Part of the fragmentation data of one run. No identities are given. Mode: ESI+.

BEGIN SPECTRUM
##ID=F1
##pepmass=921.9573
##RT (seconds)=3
Peak,MZ,Abund
1,209.982,0.65
2,305.242,0.71
3,342.915,0.55
4,544.662,0.53
5,608.776,0.60
6,644.022,0.84
7,677.991,1.00
8,829.899,0.52
END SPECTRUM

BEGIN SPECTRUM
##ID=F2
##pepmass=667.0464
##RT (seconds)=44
Peak,MZ,Abund
1,331.959,0.03
2,477.984,0.03
3,540.007,0.10
4,622.028,1.00
5,623.032,0.15
6,624.032,0.04
END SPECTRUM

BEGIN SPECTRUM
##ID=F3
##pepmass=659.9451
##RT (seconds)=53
Peak,MZ,Abund
1,106.951,0.15
2,122.924,0.37
3,124.917,0.08
4,160.905,0.08
5,174.937,0.33
6,175.942,0.06
7,225.910,0.08
8,226.952,0.42
9,229.916,0.11
10,242.027,0.06
11,242.925,1.00
12,244.933,0.11
13,249.921,0.06
14,258.903,0.08
15,281.887,0.10
16,304.890,0.08
17,320.870,0.09
18,362.924,0.06
19,378.895,0.09
20,379.901,0.07
21,394.872,0.12
22,411.858,0.08
23,430.912,0.16
24,462.864,0.07
25,464.862,0.08
26,527.671,0.08
27,532.857,0.07
28,634.866,0.06
END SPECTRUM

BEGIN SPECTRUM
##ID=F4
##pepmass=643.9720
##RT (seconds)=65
Peak,MZ,Abund
1,148.861,0.31
2,356.088,0.28
3,370.888,0.30
4,429.982,0.30
5,444.756,0.31
6,508.868,0.28
7,517.715,0.27
8,520.004,0.29
9,556.710,0.25
10,602.027,1.00
END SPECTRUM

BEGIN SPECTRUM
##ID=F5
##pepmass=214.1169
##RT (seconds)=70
Peak,MZ,Abund
1,98.065,0.12
2,108.096,0.07
3,127.088,0.45
4,128.091,0.19
5,132.944,0.14
6,148.931,0.06
7,149.936,0.07
8,154.105,0.10
9,155.083,1.00
10,156.080,0.09
11,160.117,0.06
12,166.951,0.14
13,168.927,0.17
14,168.996,0.09
15,176.941,0.08
16,180.932,0.05
17,186.949,0.07
18,186.974,0.09
19,190.988,0.08
20,194.942,0.06
21,195.913,0.07
22,202.962,0.08
23,204.946,0.22
24,206.935,0.06
END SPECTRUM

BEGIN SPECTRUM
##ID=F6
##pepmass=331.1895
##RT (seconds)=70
Peak,MZ,Abund
1,97.078,0.14
2,98.072,0.04
3,118.087,1.00
4,119.090,0.07
5,154.096,0.07
6,155.081,0.47
7,156.081,0.04
8,169.965,0.05
9,172.024,0.03
10,190.070,0.04
11,197.100,0.11
12,209.965,0.04
13,214.129,0.61
14,214.264,0.04
15,237.956,0.04
16,255.989,0.04
17,274.056,0.05
18,290.854,0.05
19,293.911,0.05
20,314.903,0.04
END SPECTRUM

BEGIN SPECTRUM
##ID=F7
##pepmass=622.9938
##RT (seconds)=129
Peak,MZ,Abund
1,269.937,0.05
2,289.942,0.06
3,290.925,0.05
4,291.938,0.06
5,329.961,0.04
6,331.953,0.11
7,351.959,0.10
8,393.970,0.19
9,395.968,0.05
10,413.977,0.11
11,415.973,0.10
12,455.988,0.20
13,457.979,0.06
14,475.994,0.22
15,477.988,0.33
16,478.982,0.04
17,540.006,1.00
18,541.007,0.11
19,558.016,0.31
END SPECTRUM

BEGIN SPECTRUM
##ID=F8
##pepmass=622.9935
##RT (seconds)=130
Peak,MZ,Abund
1,289.943,0.05
2,331.954,0.10
3,351.961,0.08
4,353.954,0.05
5,393.970,0.24
6,395.965,0.05
7,413.977,0.15
8,415.971,0.14
9,455.987,0.18
10,457.984,0.07
11,475.994,0.22
12,477.989,0.37
13,540.006,1.00
14,541.009,0.14
15,558.016,0.34
END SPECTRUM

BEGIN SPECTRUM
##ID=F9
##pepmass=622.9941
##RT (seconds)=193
Peak,MZ,Abund
1,269.935,0.04
2,289.945,0.05
3,331.954,0.10
4,351.959,0.06
5,373.964,0.04
6,393.971,0.18
7,413.977,0.12
8,415.973,0.12
9,455.986,0.17
10,457.982,0.05
11,475.993,0.18
12,477.989,0.33
13,540.005,1.00
14,541.009,0.12
15,558.016,0.30
END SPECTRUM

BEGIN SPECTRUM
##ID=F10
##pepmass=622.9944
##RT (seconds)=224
Peak,MZ,Abund
1,289.945,0.07
2,331.954,0.12
3,351.959,0.05
4,353.954,0.05
5,393.971,0.20
6,395.968,0.05
7,413.977,0.12
8,415.973,0.14
9,455.988,0.18
10,457.984,0.05
11,475.994,0.22
12,477.989,0.32
13,540.007,1.00
14,541.008,0.12
15,558.017,0.31
16,559.015,0.05
END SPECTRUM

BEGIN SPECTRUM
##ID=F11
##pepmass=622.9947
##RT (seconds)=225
Peak,MZ,Abund
1,287.949,0.04
2,289.944,0.07
3,331.955,0.10
4,351.960,0.09
5,393.970,0.16
6,395.965,0.04
7,413.974,0.13
8,415.974,0.13
9,455.988,0.17
10,457.984,0.07
11,475.992,0.19
12,477.990,0.32
13,540.006,1.00
14,541.009,0.10
15,558.016,0.28
END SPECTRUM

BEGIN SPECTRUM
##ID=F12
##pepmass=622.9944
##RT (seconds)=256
Peak,MZ,Abund
1,269.937,0.05
2,287.946,0.05
3,289.942,0.07
4,290.932,0.04
5,329.958,0.06
6,331.953,0.12
7,333.950,0.04
8,351.960,0.07
9,352.949,0.05
10,353.958,0.05
11,373.966,0.06
12,393.971,0.20
13,395.967,0.04
14,413.975,0.16
15,415.973,0.13
16,455.988,0.19
17,457.984,0.09
18,475.993,0.22
19,477.988,0.37
20,478.989,0.04
21,540.006,1.00
22,541.009,0.10
23,558.018,0.30
END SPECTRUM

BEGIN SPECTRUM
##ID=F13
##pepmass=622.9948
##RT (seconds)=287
Peak,MZ,Abund
1,269.937,0.04
2,289.942,0.07
3,290.926,0.06
4,291.939,0.04
5,331.954,0.14
6,333.947,0.05
7,349.963,0.04
8,351.961,0.10
9,353.952,0.06
10,373.964,0.04
11,393.970,0.23
12,395.966,0.04
13,413.978,0.13
14,415.971,0.14
15,455.987,0.22
16,457.987,0.05
17,475.994,0.24
18,477.989,0.39
19,478.988,0.06
20,540.006,1.00
21,541.009,0.13
22,558.017,0.35
23,559.017,0.05
END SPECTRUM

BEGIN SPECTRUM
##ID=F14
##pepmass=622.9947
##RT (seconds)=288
Peak,MZ,Abund
1,245.937,0.04
2,269.935,0.05
3,287.950,0.05
4,289.943,0.09
5,290.929,0.05
6,311.947,0.04
7,329.959,0.05
8,331.955,0.14
9,333.949,0.04
10,351.959,0.09
11,353.953,0.05
12,373.962,0.05
13,393.971,0.24
14,395.966,0.05
15,413.976,0.18
16,415.972,0.13
17,455.986,0.21
18,457.982,0.06
19,475.992,0.27
20,477.990,0.40
21,478.991,0.04
22,540.006,1.00
23,541.008,0.12
24,558.017,0.41
END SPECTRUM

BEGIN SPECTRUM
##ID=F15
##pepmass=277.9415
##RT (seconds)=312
Peak,MZ,Abund
1,115.955,0.09
2,155.091,0.06
3,167.012,0.07
4,187.028,0.06
5,194.978,0.05
6,199.966,0.05
7,208.902,0.12
8,226.927,0.10
9,227.914,0.05
10,228.903,0.06
11,230.888,0.07
12,236.906,0.07
13,238.906,0.05
14,244.923,0.25
15,245.933,0.07
16,246.933,0.06
17,254.976,0.08
18,259.078,0.06
19,260.939,0.18
20,260.969,0.10
21,261.128,0.06
22,262.935,1.00
23,263.937,0.11
24,266.938,0.05
END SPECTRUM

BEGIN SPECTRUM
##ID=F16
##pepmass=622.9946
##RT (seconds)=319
Peak,MZ,Abund
1,287.949,0.05
2,289.944,0.07
3,290.928,0.05
4,331.952,0.15
5,351.959,0.10
6,393.971,0.23
7,413.977,0.15
8,415.974,0.16
9,455.988,0.18
10,457.982,0.08
11,475.993,0.24
12,477.991,0.46
13,478.988,0.05
14,540.006,1.00
15,541.010,0.15
16,558.017,0.34
17,559.016,0.05
END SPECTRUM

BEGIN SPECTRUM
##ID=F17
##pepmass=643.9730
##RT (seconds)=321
Peak,MZ,Abund
1,223.270,0.34
2,389.428,0.38
3,435.737,0.39
4,455.765,0.34
5,478.055,0.46
6,602.022,1.00
7,622.018,0.39
END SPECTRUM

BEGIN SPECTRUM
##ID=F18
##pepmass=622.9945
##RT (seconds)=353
Peak,MZ,Abund
1,269.937,0.06
2,289.943,0.07
3,290.928,0.05
4,331.954,0.13
5,351.959,0.08
6,353.956,0.05
7,373.965,0.05
8,393.972,0.17
9,413.977,0.14
10,415.973,0.14
11,455.988,0.24
12,457.987,0.05
13,475.994,0.25
14,477.988,0.45
15,478.990,0.04
16,540.005,1.00
17,541.010,0.15
18,558.016,0.36
END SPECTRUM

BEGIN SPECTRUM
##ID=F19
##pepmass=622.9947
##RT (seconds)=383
Peak,MZ,Abund
1,269.938,0.06
2,289.945,0.07
3,290.928,0.05
4,291.941,0.06
5,331.953,0.14
6,351.957,0.11
7,353.957,0.06
8,373.965,0.06
9,393.972,0.25
10,395.965,0.05
11,413.979,0.18
12,415.974,0.13
13,455.987,0.22
14,457.984,0.07
15,475.994,0.31
16,477.990,0.44
17,478.987,0.05
18,540.006,1.00
19,541.006,0.11
20,558.016,0.34
END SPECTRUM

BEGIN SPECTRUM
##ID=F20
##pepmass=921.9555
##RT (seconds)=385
Peak,MZ,Abund
1,156.982,0.82
2,643.996,1.00
3,769.878,0.84
END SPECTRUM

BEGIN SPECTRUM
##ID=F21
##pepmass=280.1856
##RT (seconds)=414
Peak,MZ,Abund
1,98.101,0.09
2,107.073,0.06
3,122.097,0.08
4,123.102,0.07
5,124.102,0.69
6,125.106,0.09
7,137.107,0.05
8,139.122,1.00
9,140.125,0.12
10,149.012,0.07
11,193.908,0.05
12,207.053,0.07
13,209.903,0.05
14,218.117,0.07
15,226.917,0.05
16,227.881,0.06
17,228.909,0.06
18,234.929,0.07
19,237.885,0.10
20,244.897,0.11
21,244.928,0.19
22,260.898,0.05
23,262.931,0.25
24,263.906,0.16
25,264.933,0.05
END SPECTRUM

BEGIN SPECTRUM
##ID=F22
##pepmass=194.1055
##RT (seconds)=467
Peak,MZ,Abund
1,98.062,0.03
2,107.049,0.61
3,108.057,0.03
4,118.936,0.04
5,135.045,1.00
6,136.030,0.04
7,136.048,0.10
8,140.957,0.03
9,146.094,0.03
10,153.003,0.03
11,166.995,0.03
12,178.060,0.05
13,186.995,0.04
END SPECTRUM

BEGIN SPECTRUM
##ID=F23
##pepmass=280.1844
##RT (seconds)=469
Peak,MZ,Abund
1,97.076,0.06
2,99.057,0.03
3,111.073,0.03
4,111.098,0.04
5,122.096,0.04
6,123.085,0.04
7,124.099,0.46
8,131.123,0.05
9,137.106,0.15
10,139.124,1.00
11,140.126,0.05
12,147.030,0.04
13,147.980,0.03
14,152.977,0.03
15,165.139,0.04
16,202.061,0.03
17,216.835,0.04
18,226.914,0.04
19,244.923,0.10
20,246.908,0.03
21,262.938,0.07
22,263.908,0.17
23,264.929,0.03
24,280.184,0.11
END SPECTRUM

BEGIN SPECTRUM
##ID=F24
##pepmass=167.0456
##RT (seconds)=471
Peak,MZ,Abund
1,103.002,0.06
2,107.052,0.06
3,115.012,0.08
4,122.054,0.09
5,133.016,0.23
6,134.015,0.09
7,149.039,0.12
8,150.048,0.05
9,151.024,1.00
10,152.024,0.27
11,153.019,0.09
12,155.018,0.06
13,156.999,0.14
14,158.977,0.11
END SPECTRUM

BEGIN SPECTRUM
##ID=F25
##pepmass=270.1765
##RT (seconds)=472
Peak,MZ,Abund
1,98.061,0.18
2,110.073,0.09
3,112.091,0.08
4,113.103,0.09
5,127.086,0.06
6,138.126,0.11
7,141.016,0.06
8,141.101,0.08
9,151.077,0.12
10,165.053,0.15
11,166.126,0.17
12,169.097,0.15
13,183.149,0.67
14,184.157,0.12
15,204.945,0.08
16,211.144,1.00
17,212.147,0.15
18,226.143,0.26
19,227.150,0.07
20,238.966,0.11
21,240.950,0.10
22,242.938,0.07
23,253.168,0.23
24,254.036,0.06
25,256.978,0.11
26,258.964,0.08
27,260.953,0.08
28,266.165,0.06
END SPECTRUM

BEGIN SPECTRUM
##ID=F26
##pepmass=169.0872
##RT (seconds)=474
Peak,MZ,Abund
1,96.084,0.28
2,107.045,0.19
3,112.028,0.18
4,113.109,0.34
5,128.057,0.22
6,132.962,0.15
7,133.013,0.69
8,134.013,0.27
9,134.989,0.19
10,140.030,0.17
11,141.100,0.20
12,142.085,0.19
13,142.101,0.15
14,151.024,1.00
15,152.074,0.20
16,153.004,0.43
17,153.030,0.19
18,154.072,0.22
19,161.045,0.19
END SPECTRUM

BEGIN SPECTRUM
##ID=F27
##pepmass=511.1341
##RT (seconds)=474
Peak,MZ,Abund
1,157.898,0.06
2,169.100,0.08
3,181.132,0.06
4,183.120,0.07
5,189.092,0.07
6,203.082,0.25
7,207.984,0.06
8,211.148,0.12
9,212.108,0.06
10,226.154,0.06
11,239.158,0.05
12,246.966,0.05
13,249.130,0.08
14,262.069,0.08
15,267.076,1.00
16,268.082,0.17
17,269.079,0.12
18,270.191,0.09
19,281.179,0.05
20,283.041,0.07
21,284.085,0.06
22,288.838,0.05
23,299.959,0.08
24,301.051,0.06
25,324.176,0.06
26,440.212,0.06
27,474.837,0.07
28,507.942,0.07
END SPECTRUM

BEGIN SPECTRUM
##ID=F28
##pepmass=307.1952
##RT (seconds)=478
Peak,MZ,Abund
1,97.080,0.31
2,99.094,0.33
3,114.047,0.21
4,121.066,0.13
5,124.100,0.17
6,127.088,0.42
7,138.130,0.36
8,143.067,0.15
9,153.146,0.15
10,156.118,0.18
11,161.093,0.22
12,166.126,0.31
13,175.130,0.14
14,177.093,0.16
15,181.100,0.15
16,183.151,0.56
17,184.152,0.14
18,187.973,0.14
19,195.077,0.13
20,201.110,0.17
21,209.134,0.36
22,211.145,1.00
23,217.960,0.18
24,222.184,0.15
25,246.917,0.14
26,258.974,0.17
27,287.058,0.18
28,305.164,0.14
END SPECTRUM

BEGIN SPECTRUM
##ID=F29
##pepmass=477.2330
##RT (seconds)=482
Peak,MZ,Abund
1,168.069,0.05
2,178.119,0.05
3,191.105,0.14
4,211.107,0.05
5,219.109,0.05
6,238.114,0.11
7,250.119,0.05
8,251.177,0.06
9,266.175,0.08
10,267.101,0.05
11,276.165,0.10
12,277.171,0.10
13,294.171,0.35
14,295.174,0.07
15,337.680,0.05
16,339.226,0.15
17,347.182,0.05
18,356.355,0.05
19,357.163,0.05
20,373.875,0.05
21,386.190,0.10
22,389.809,0.06
23,414.198,0.06
24,416.182,0.05
25,430.190,0.08
26,432.203,1.00
27,433.203,0.26
28,434.216,0.11
END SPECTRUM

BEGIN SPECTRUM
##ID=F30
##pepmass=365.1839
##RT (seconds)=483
Peak,MZ,Abund
1,112.078,0.06
2,121.064,0.25
3,125.072,0.15
4,140.125,0.08
5,151.078,0.21
6,152.090,0.13
7,154.081,0.07
8,165.053,0.07
9,177.129,0.07
10,192.996,0.07
11,210.132,0.07
12,211.142,0.08
13,215.139,1.00
14,216.136,0.13
15,220.124,0.07
16,226.157,0.07
17,227.140,0.08
18,231.116,0.07
19,236.217,0.06
20,252.131,0.06
21,287.225,0.06
22,295.049,0.09
23,298.134,0.07
24,320.200,0.09
25,325.184,0.06
26,329.859,0.07
27,345.194,0.07
28,351.199,0.06
END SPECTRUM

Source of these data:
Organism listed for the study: Colostethus panamansis
MS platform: maXis
Study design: Bacterial isolates cultured from the skin of Panamanian rocket frogs were extracted and profiled by LC-MS/MS to map metabolites onto a 3D frog model. Isolates come from dorsal and ventral body regions of four frogs. Controls include an R2A medium blank and pure compounds.
Sample: extract: ethyl acetate; medium: R2A broth; setting: ventral skin
Title: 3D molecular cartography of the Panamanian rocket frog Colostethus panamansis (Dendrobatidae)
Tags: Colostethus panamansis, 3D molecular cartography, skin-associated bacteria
